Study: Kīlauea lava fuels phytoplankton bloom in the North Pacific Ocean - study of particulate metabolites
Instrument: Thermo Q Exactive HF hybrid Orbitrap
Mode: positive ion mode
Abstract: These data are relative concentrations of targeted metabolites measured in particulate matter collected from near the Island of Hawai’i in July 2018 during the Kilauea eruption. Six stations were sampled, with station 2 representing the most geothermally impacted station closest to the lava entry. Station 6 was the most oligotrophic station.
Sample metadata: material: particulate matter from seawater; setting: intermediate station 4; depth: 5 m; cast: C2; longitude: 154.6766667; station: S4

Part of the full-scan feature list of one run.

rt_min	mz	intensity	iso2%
0.69	151.035	3.3e7	16
0.69	256.821	3.3e7	-
0.69	254.824	2.5e7	-
0.69	314.779	1.9e7	-
0.69	258.818	1.5e7	-
0.69	372.738	1.5e7	-
0.69	198.862	1.4e7	-
0.69	196.865	1.4e7	-
0.69	138.906	1.2e7	-
0.69	374.735	1.2e7	-
0.69	128.019	1.2e7	-
0.69	316.776	1.2e7	-
0.69	430.697	1.2e7	-
0.69	312.782	1.2e7	-
0.69	432.694	1.1e7	-
0.69	140.903	8.7e6	-
0.69	370.741	7.8e6	-
0.69	490.652	7.5e6	-
0.69	488.655	6.6e6	-
0.69	96.922	6.2e6	-
0.69	434.691	5.7e6	-
0.69	376.732	5.4e6	-
0.69	428.700	5.3e6	-
0.69	548.611	5.0e6	-
0.69	492.649	4.9e6	-
0.69	200.859	4.7e6	-
0.69	546.614	4.5e6	-
0.69	152.036	4.2e6	-
0.69	110.009	4.0e6	13
0.69	318.773	3.8e6	-
0.69	550.608	3.7e6	-
0.69	608.567	3.7e6	-
0.69	272.795	3.5e6	-
0.69	260.815	3.3e6	-
0.69	604.573	2.8e6	-
0.69	388.712	2.7e6	-
0.69	270.798	2.6e6	-
0.69	420.728	2.5e6	-
0.69	330.753	2.5e6	-
0.69	169.046	2.4e6	-
0.69	486.658	2.4e6	-
0.69	390.709	2.1e6	-
0.69	98.919	2.1e6	-
0.69	782.443	2.1e6	-
0.69	448.668	2.1e6	-
0.69	470.655	2.1e6	-
0.69	446.671	2.0e6	-
0.69	494.646	1.9e6	-
0.69	436.688	1.8e6	-
0.69	552.605	1.7e6	-
0.69	784.439	1.7e6	-
0.69	506.627	1.6e6	-
0.69	274.792	1.6e6	-
0.69	332.750	1.6e6	-
0.69	594.604	1.5e6	-
0.69	129.020	1.5e6	-
0.69	142.901	1.5e6	-
0.69	662.531	1.4e6	-
0.69	386.715	1.3e6	-
0.69	146.030	1.3e6	-
0.69	504.630	1.3e6	-
0.69	328.756	1.3e6	-
0.69	422.725	1.3e6	-
0.69	378.729	1.2e6	-
0.69	722.487	1.1e6	-
0.69	214.836	1.1e6	-
0.69	212.839	1.1e6	-
0.69	508.624	1.0e6	-
0.69	592.607	1.0e6	-
0.69	566.583	1.0e6	-
0.69	450.665	9.6e5	-
0.69	652.563	9.6e5	-
0.70	302.814	4.3e6	52
0.70	360.772	4.0e6	68
0.70	300.817	3.3e6	-
0.70	558.640	3.0e6	-
0.70	418.731	2.8e6	-
0.70	556.643	2.7e6	-
0.70	358.775	2.3e6	-
0.70	476.690	2.1e6	-
0.70	478.687	2.0e6	-
0.70	536.646	2.0e6	-
0.70	616.599	1.9e6	-
0.70	496.687	1.9e6	-
0.70	560.637	1.6e6	-
0.70	618.596	1.6e6	-
0.70	614.602	1.5e6	-
0.70	534.648	1.4e6	-
0.70	480.684	1.4e6	-
0.70	416.734	1.3e6	-
0.70	674.557	1.3e6	-
0.70	126.895	1.3e6	-
0.70	364.767	1.2e6	-
0.70	538.643	1.2e6	-
0.70	124.897	1.1e6	-
0.70	246.852	1.1e6	-
0.70	554.646	1.0e6	-
0.70	596.601	1.0e6	-
0.70	186.896	9.9e5	-
0.70	676.554	9.7e5	-
0.70	206.894	2.0e7	-
0.70	264.852	1.3e7	-
0.70	266.850	1.2e7	-
0.70	324.808	1.0e7	-
0.70	382.767	9.2e6	-
0.70	322.811	8.0e6	-
0.70	440.726	6.4e6	-
0.70	384.764	6.3e6	-
0.70	380.770	5.9e6	-
0.70	326.805	5.1e6	-
0.70	442.723	5.0e6	-
0.70	498.684	3.9e6	-
0.70	268.847	3.9e6	-
0.70	500.681	3.7e6	-
0.70	438.729	3.3e6	-
0.70	244.855	2.6e6	-
0.70	242.858	2.5e6	-
0.70	428.760	2.3e6	-
0.70	444.720	2.2e6	-
0.70	568.669	2.1e6	-
0.70	486.719	2.1e6	-
0.70	502.678	2.0e6	-
0.70	386.761	1.7e6	-
0.70	430.757	1.7e6	-
0.70	546.674	1.6e6	-
0.70	488.716	1.5e6	-
0.70	544.677	1.5e6	-
0.70	426.763	1.4e6	-
0.70	184.899	1.4e6	-
0.70	398.741	1.3e6	-
0.70	340.782	1.1e6	-
0.70	456.700	1.1e6	-
0.70	224.865	1.0e6	-
0.70	167.967	1.0e6	-
0.70	684.586	1.0e6	-
0.70	338.785	1.0e6	-
0.70	604.633	1.0e6	-
0.70	326.823	9.8e5	-
0.70	328.820	9.6e5	-
0.71	216.923	2.7e7	33
0.71	208.891	1.3e7	-
0.71	392.796	6.9e6	-
0.71	90.977	6.4e6	-
0.71	334.837	5.4e6	-
0.71	274.881	5.2e6	-
0.71	390.799	5.2e6	-
0.71	332.840	5.0e6	-
0.71	450.754	4.6e6	-
0.71	262.916	3.5e6	-
0.71	508.713	3.4e6	-
0.71	394.793	3.2e6	-
0.71	252.887	3.2e6	82
0.71	276.878	3.2e6	-
0.71	312.842	3.1e6	-
0.71	342.869	3.0e6	-
0.71	400.827	3.0e6	-
0.71	448.757	2.9e6	-
0.71	402.824	2.8e6	-
0.71	452.751	2.8e6	-
0.71	510.710	2.8e6	-
0.71	370.801	2.7e6	-
0.71	460.783	2.6e6	-
0.71	310.845	2.6e6	-
0.71	148.935	2.5e6	-
0.71	566.672	2.4e6	-
0.71	200.068	2.4e6	-
0.71	518.742	2.2e6	-
0.71	320.874	2.0e6	-
0.71	210.888	2.0e6	-
0.71	368.804	1.9e6	-
0.71	458.786	1.8e6	-
0.71	336.834	1.8e6	-
0.71	344.866	1.7e6	-
0.71	222.868	1.7e6	-
0.71	576.701	1.7e6	-
0.71	506.716	1.6e6	-
0.71	322.871	1.6e6	-
0.71	438.789	1.6e6	-
0.71	157.170	1.6e6	-
0.71	626.628	1.6e6	-
0.71	624.630	1.5e6	-
0.71	232.897	1.5e6	-
0.71	378.833	1.5e6	-
0.71	380.830	1.5e6	-
0.71	578.698	1.4e6	-
0.71	520.739	1.4e6	-
0.71	516.745	1.3e6	-
0.71	278.893	1.3e6	-
0.71	496.747	1.3e6	-
0.71	570.666	1.2e6	-
0.71	634.659	1.2e6	-
0.71	410.856	1.2e6	-
0.71	636.656	1.2e6	-
0.71	282.823	1.1e6	-
0.71	462.780	1.1e6	-
0.71	512.707	1.1e6	-
0.71	554.706	1.1e6	-
0.71	436.792	1.0e6	-
0.71	628.625	1.0e6	-
0.71	280.826	1.0e6	-
